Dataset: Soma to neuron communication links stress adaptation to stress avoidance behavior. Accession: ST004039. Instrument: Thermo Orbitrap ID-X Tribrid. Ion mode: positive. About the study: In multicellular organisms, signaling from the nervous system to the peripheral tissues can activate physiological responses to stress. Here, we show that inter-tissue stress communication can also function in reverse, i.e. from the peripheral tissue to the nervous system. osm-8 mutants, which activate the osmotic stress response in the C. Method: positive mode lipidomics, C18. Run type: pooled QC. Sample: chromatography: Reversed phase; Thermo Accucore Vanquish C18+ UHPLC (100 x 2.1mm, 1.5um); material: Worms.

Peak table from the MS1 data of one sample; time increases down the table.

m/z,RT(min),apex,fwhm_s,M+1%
298.097,0.64,1.6e6,8,-
300.202,0.64,7.3e5,6,-
284.160,0.64,5.8e5,6,-
461.273,0.64,5.7e5,8,-
818.359,0.64,3.4e5,6,-
490.264,0.64,2.4e5,11,-
269.138,0.64,1.7e5,41,-
289.092,0.64,1.7e5,9,-
283.175,0.67,1.5e6,8,-
388.254,0.67,1.3e6,8,-
302.196,0.67,1.3e6,8,-
416.227,0.67,1.3e6,12,-
432.280,0.67,1.2e6,6,-
344.228,0.67,1.1e6,8,-
520.332,0.67,8.6e5,6,-
476.306,0.67,8.1e5,8,-
327.201,0.67,5.6e5,6,-
257.197,0.67,4.6e5,6,-
564.359,0.67,3.8e5,6,-
608.385,0.67,2.9e5,6,-
504.280,0.67,2.7e5,17,-
371.227,0.67,2.3e5,6,-
295.213,0.67,1.9e5,12,-
267.243,0.70,1.5e6,6,-
282.227,0.70,6.7e5,8,-
255.243,0.70,6.6e5,5,-
477.309,0.70,6.5e5,5,-
350.181,0.70,5.1e5,9,-
270.217,0.70,5.1e5,6,-
257.222,0.70,5.1e5,11,-
349.135,0.70,4.6e5,5,-
253.227,0.70,4.4e5,12,-
255.207,0.70,3.9e5,11,-
437.235,0.70,3.8e5,6,-
616.384,0.70,3.8e5,8,-
269.222,0.70,3.6e5,14,-
256.202,0.70,3.0e5,6,-
326.253,0.70,2.8e5,6,-
285.217,0.70,2.5e5,14,-
253.191,0.70,2.5e5,11,-
273.217,0.70,2.2e5,12,-
271.201,0.70,1.5e5,12,-
305.157,0.72,1.6e6,8,-
349.183,0.72,1.0e6,8,-
261.131,0.72,1.0e6,6,-
321.131,0.72,9.0e5,9,-
271.238,0.72,6.1e5,9,-
482.236,0.72,5.7e5,6,-
453.209,0.72,5.1e5,11,-
356.269,0.72,4.9e5,6,-
513.296,0.72,4.5e5,8,-
541.327,0.72,3.1e5,6,-
262.237,0.72,2.8e5,8,-
258.170,0.72,2.6e5,14,-
293.136,0.72,2.2e5,14,-
285.253,0.72,1.8e5,6,-
293.173,0.72,1.6e5,26,-
267.060,0.75,1.5e6,6,-
280.163,0.75,1.5e6,6,-
252.132,0.75,1.5e6,6,-
270.204,0.75,1.5e6,9,-
532.327,0.75,1.0e6,14,43
518.311,0.75,9.8e5,8,-
514.316,0.75,7.5e5,9,-
305.136,0.75,7.3e5,6,-
272.196,0.75,6.7e5,9,-
258.243,0.75,5.0e5,11,-
268.106,0.75,4.4e5,6,-
328.212,0.75,3.6e5,9,-
599.369,0.75,2.9e5,6,-
313.089,0.77,1.5e6,8,14
585.374,0.77,1.4e6,6,34
314.232,0.77,1.4e6,8,-
261.110,0.77,1.3e6,5,-
317.210,0.77,1.3e6,5,-
289.162,0.77,1.1e6,6,-
272.258,0.77,7.8e5,6,-
329.063,0.77,5.5e5,8,-
265.196,0.77,4.7e5,8,-
515.319,0.77,4.6e5,6,-
267.180,0.77,4.2e5,5,-
314.196,0.77,4.0e5,15,-
315.204,0.77,3.3e5,11,-
293.191,0.77,3.2e5,5,-
295.152,0.77,3.1e5,8,-
297.253,0.77,2.5e5,12,-
337.199,0.77,1.7e5,15,-
315.264,0.77,1.6e5,8,-
269.258,0.77,1.6e5,12,-
348.210,0.80,1.7e6,6,-
260.222,0.80,1.4e6,8,-
529.384,0.80,1.0e6,8,52
724.510,0.80,1.0e6,8,-
308.134,0.80,1.0e6,6,-
278.186,0.80,8.6e5,8,36
300.217,0.80,7.6e5,8,-
270.243,0.80,7.3e5,20,-
291.107,0.80,7.3e5,6,-
284.185,0.80,7.0e5,9,-
353.218,0.80,6.4e5,6,-
267.156,0.80,6.3e5,8,-
298.201,0.80,6.0e5,9,-
602.368,0.80,5.2e5,6,-
386.290,0.80,4.4e5,9,-
427.186,0.80,3.8e5,6,-
274.201,0.80,3.2e5,17,-
283.238,0.80,2.5e5,14,-
259.201,0.80,2.3e5,14,-
340.746,0.80,1.8e5,12,-
617.388,0.80,1.7e5,9,-
281.258,0.80,1.6e5,11,-
267.207,0.80,1.5e5,9,-
629.400,0.82,1.5e6,6,38
399.155,0.82,1.5e6,9,24
273.167,0.82,1.2e6,9,-
258.206,0.82,1.2e6,9,17
362.253,0.82,6.0e5,9,-
256.227,0.82,5.8e5,18,23
630.375,0.82,5.4e5,11,-
322.212,0.82,5.3e5,8,-
326.305,0.82,4.6e5,8,-
372.274,0.82,4.0e5,15,-
297.142,0.82,3.7e5,12,-
284.258,0.82,3.5e5,9,-
274.237,0.82,3.4e5,14,-
290.232,0.82,3.3e5,15,-
299.244,0.82,3.2e5,5,-
268.212,0.82,3.2e5,8,-
342.227,0.82,3.1e5,11,-
284.222,0.82,2.9e5,15,-
254.211,0.82,2.8e5,20,-
257.186,0.82,2.3e5,18,-
252.232,0.82,1.8e5,9,-
269.186,0.82,1.6e5,8,-
643.416,0.85,1.4e6,9,42
252.217,0.85,1.0e6,8,-
255.159,0.85,5.2e5,20,-
302.232,0.85,4.8e5,11,-
610.380,0.85,4.6e5,11,-
661.348,0.85,4.5e5,8,-
266.232,0.85,4.2e5,11,-
288.217,0.85,3.8e5,12,-
268.263,0.85,3.8e5,11,-
260.185,0.85,3.1e5,9,-
257.175,0.85,2.9e5,18,-
266.211,0.85,2.5e5,18,-
346.259,0.85,2.5e5,11,-
289.141,0.85,2.3e5,9,-
266.175,0.85,2.0e5,15,-
252.196,0.85,2.0e5,23,-
358.295,0.85,1.9e5,24,-
342.300,0.85,1.9e5,18,-
376.269,0.85,1.7e5,11,-
444.332,0.85,1.6e5,14,-
287.185,0.85,1.6e5,12,-
743.432,0.87,9.3e5,9,51
406.785,0.87,7.6e5,9,45
347.248,0.87,5.5e5,9,-
256.209,0.87,4.9e5,8,-
316.248,0.87,4.5e5,23,-
372.220,0.87,4.4e5,6,-
286.237,0.87,4.3e5,21,-
256.191,0.87,3.3e5,14,-
289.248,0.87,3.0e5,6,-
285.170,0.87,2.7e5,20,-
593.268,0.87,2.6e5,6,-
448.233,0.87,2.6e5,8,-
812.563,0.87,2.4e5,17,53
313.201,0.87,2.3e5,20,-
486.306,0.87,2.1e5,6,-
466.265,0.87,1.8e5,9,-
372.238,0.87,1.7e5,12,-
253.180,0.90,7.0e5,15,-
328.248,0.90,6.2e5,8,18
300.253,0.90,3.5e5,29,-
251.164,0.90,3.5e5,24,-
279.195,0.90,3.4e5,20,-
409.281,0.90,3.2e5,6,-
450.270,0.90,2.4e5,11,-
334.222,0.90,2.3e5,12,-
257.138,0.90,2.3e5,145,-
326.269,0.90,2.1e5,12,-
344.279,0.90,2.0e5,18,-
423.322,0.90,1.7e5,8,-
360.202,0.90,1.6e5,12,-
394.244,0.90,1.5e5,14,-
511.410,0.92,1.7e6,8,35
272.222,0.92,6.7e5,15,-
499.374,0.92,5.9e5,11,27
730.442,0.92,5.1e5,8,-
293.211,0.92,4.2e5,20,-
271.190,0.92,3.4e5,20,-
250.180,0.92,3.2e5,8,-
298.238,0.92,2.8e5,20,-
380.228,0.92,2.7e5,14,-
256.850,0.92,2.6e5,9,-
432.222,0.92,2.4e5,8,-
264.196,0.92,2.3e5,17,-
265.144,0.92,2.1e5,11,-
326.232,0.92,1.7e5,12,-
508.266,0.92,1.5e5,8,-
384.275,0.92,1.5e5,11,-
273.206,0.92,1.5e5,8,-
605.285,0.95,8.9e5,8,30
434.780,0.95,8.3e5,11,63
316.238,0.95,7.5e5,8,18
288.253,0.95,6.2e5,11,-
267.195,0.95,5.2e5,26,-
598.373,0.95,4.6e5,8,-
504.314,0.95,4.0e5,12,-
634.294,0.95,3.6e5,8,-
359.206,0.95,3.1e5,9,-
309.206,0.95,2.9e5,63,-
379.270,0.95,2.9e5,11,-
311.185,0.95,2.5e5,84,-
370.259,0.95,1.7e5,14,-
332.170,0.95,1.6e5,11,-
360.274,0.95,1.6e5,11,-
325.237,0.98,4.4e5,18,-
262.201,0.98,4.2e5,9,-
440.211,0.98,4.0e5,8,-
868.552,0.98,3.5e5,12,-
527.369,0.98,3.4e5,14,-
337.237,0.98,2.9e5,28,-
299.185,0.98,2.7e5,15,-
455.225,0.98,2.4e5,11,-
323.258,0.98,2.3e5,14,-
370.295,0.98,1.9e5,20,-
574.285,1.00,9.0e5,9,-
368.352,1.00,5.8e5,6,-
621.372,1.00,5.7e5,9,33
352.233,1.00,4.7e5,11,-
467.250,1.00,4.2e5,11,-
330.264,1.00,4.1e5,11,-
306.206,1.00,3.6e5,12,-
297.206,1.00,3.6e5,23,-
698.389,1.00,3.5e5,9,-
257.211,1.00,3.2e5,12,-
311.222,1.00,3.1e5,53,-
602.399,1.00,2.8e5,11,-
323.221,1.00,2.4e5,15,-
279.093,1.00,2.3e5,17,-
357.049,1.00,2.2e5,8,-
467.227,1.00,2.1e5,14,-
402.248,1.00,2.1e5,14,-
312.253,1.00,1.6e5,20,-
414.249,1.00,1.5e5,12,-
419.774,1.03,1.3e6,6,68
255.195,1.03,1.2e6,14,-
838.542,1.03,1.1e6,11,55
419.301,1.03,6.4e5,6,-
269.211,1.03,5.6e5,21,-
339.253,1.03,4.0e5,17,-
460.290,1.03,3.5e5,15,-
328.285,1.03,3.5e5,6,-
321.242,1.03,3.5e5,41,-
340.212,1.03,3.2e5,9,-
295.190,1.03,3.1e5,47,-
295.154,1.03,3.1e5,12,-
265.180,1.03,2.9e5,20,-
267.159,1.03,2.9e5,78,-
306.191,1.03,1.9e5,18,-
446.275,1.03,1.7e5,11,-
503.311,1.05,1.4e6,25,-
287.175,1.05,7.6e5,9,-
434.312,1.05,6.0e5,11,-
701.379,1.05,5.3e5,9,49
324.326,1.05,4.9e5,8,-
435.333,1.05,4.0e5,6,-
317.136,1.05,3.0e5,11,-
299.121,1.05,2.7e5,8,-
353.268,1.05,2.6e5,76,-
339.216,1.05,2.0e5,20,-
285.206,1.05,1.9e5,20,-
277.143,1.08,1.6e6,11,19
477.380,1.08,1.4e6,9,32
452.225,1.08,7.3e5,9,-
319.147,1.08,2.5e5,9,-
773.493,1.08,2.5e5,6,-
1007.688,1.08,2.3e5,8,-
353.232,1.08,2.0e5,14,-
354.264,1.08,1.8e5,20,-
517.335,1.10,1.3e6,15,-
446.253,1.10,1.2e6,20,36
504.348,1.10,8.8e5,12,82
415.188,1.10,8.2e5,15,-
398.241,1.10,7.6e5,11,-
340.248,1.10,6.9e5,8,-
812.446,1.10,6.0e5,6,-
850.454,1.10,5.5e5,11,-
485.238,1.10,3.7e5,5,-
327.216,1.10,1.8e5,20,-
282.141,1.13,1.5e6,15,-
489.304,1.13,1.1e6,17,-
545.322,1.13,8.6e5,18,-
456.793,1.13,6.1e5,31,-
502.265,1.13,5.6e5,8,33
269.175,1.13,5.6e5,32,-
297.133,1.13,5.6e5,18,-
818.359,1.13,4.8e5,6,-
520.275,1.13,4.5e5,11,-
463.801,1.13,4.4e5,15,-
358.222,1.13,3.9e5,17,-
476.264,1.13,3.8e5,15,-
367.284,1.13,2.2e5,23,-
538.291,1.13,2.0e5,9,-
415.235,1.15,9.8e5,14,-
283.227,1.15,6.0e5,21,-
415.180,1.15,5.6e5,11,-
501.295,1.15,4.8e5,25,-
945.357,1.15,3.4e5,11,-
431.206,1.15,2.9e5,18,-
263.128,1.15,2.6e5,14,-
415.161,1.15,2.4e5,12,-
277.107,1.18,8.7e5,11,-
472.269,1.18,8.4e5,12,-
435.198,1.18,6.7e5,8,-
416.196,1.18,6.4e5,14,-
268.227,1.18,5.0e5,14,-
356.243,1.18,3.9e5,14,-
398.326,1.18,3.2e5,24,-
446.238,1.18,3.1e5,14,-
414.983,1.18,3.0e5,15,-
758.450,1.18,2.2e5,17,-
327.253,1.18,2.1e5,21,-
383.278,1.18,2.0e5,9,-
415.226,1.20,1.7e6,15,-
432.253,1.20,1.6e6,12,-
432.257,1.20,1.4e6,14,-
250.118,1.20,1.3e6,9,-
507.281,1.20,1.1e6,11,-
467.348,1.20,7.2e5,8,-
415.240,1.20,6.8e5,11,-
530.343,1.20,5.4e5,6,-
279.122,1.20,5.3e5,15,-
502.279,1.20,3.8e5,28,-
533.148,1.20,3.7e5,17,-
458.275,1.20,3.2e5,18,-
415.438,1.20,2.9e5,11,-
437.203,1.20,2.7e5,17,-
518.337,1.20,2.3e5,18,-
407.316,1.20,1.7e5,17,-
314.305,1.23,1.7e6,5,-
531.152,1.23,7.9e5,18,-
341.196,1.23,5.2e5,11,-
415.247,1.23,4.4e5,12,-
293.247,1.23,3.9e5,17,-
926.593,1.23,3.8e5,14,58
598.382,1.23,3.2e5,15,-
546.326,1.23,2.9e5,20,-
448.233,1.23,2.1e5,17,-
334.238,1.26,5.3e5,6,-
281.211,1.26,4.2e5,43,-
757.448,1.26,4.0e5,14,-
377.305,1.26,2.2e5,12,-
386.290,1.26,1.6e5,35,-
283.190,1.28,6.6e5,15,-
397.798,1.28,2.6e5,17,-
281.175,1.28,2.3e5,15,-
438.261,1.31,4.0e5,8,-
266.248,1.31,3.8e5,8,-
404.219,1.31,3.3e5,12,-
474.297,1.31,2.4e5,8,-
367.247,1.31,1.7e5,17,-
743.432,1.33,7.4e5,8,-
307.227,1.33,5.1e5,20,25
409.175,1.33,2.8e5,6,-
270.243,1.33,2.6e5,9,-
339.253,1.33,2.4e5,43,-
283.154,1.33,2.3e5,236,-
289.216,1.33,2.0e5,14,-
413.196,1.33,1.8e5,21,-
409.331,1.33,1.7e5,29,-
370.295,1.36,4.5e5,12,20
513.809,1.36,4.1e5,23,-
265.216,1.36,4.1e5,59,-
295.227,1.36,3.6e5,73,-
641.437,1.36,3.0e5,9,43
274.165,1.36,2.9e5,180,-
504.280,1.36,2.4e5,12,-
1026.610,1.36,2.3e5,18,-
255.123,1.36,2.1e5,56,-
500.277,1.36,1.9e5,6,-
271.190,1.36,1.6e5,141,-
346.259,1.36,1.6e5,44,-
263.081,1.36,1.5e5,8,-
429.227,1.38,3.3e5,17,-
611.390,1.38,2.6e5,11,-
279.232,1.38,2.4e5,113,-
430.270,1.38,2.1e5,11,-
474.249,1.38,1.9e5,11,-
279.195,1.38,1.9e5,29,-
328.212,1.38,1.8e5,14,-
304.300,1.41,9.6e5,11,19
307.263,1.41,4.9e5,23,-
358.295,1.41,2.9e5,17,-
546.270,1.41,2.3e5,9,-
628.296,1.41,2.0e5,9,-
372.238,1.41,1.8e5,40,-
426.321,1.41,1.6e5,15,-
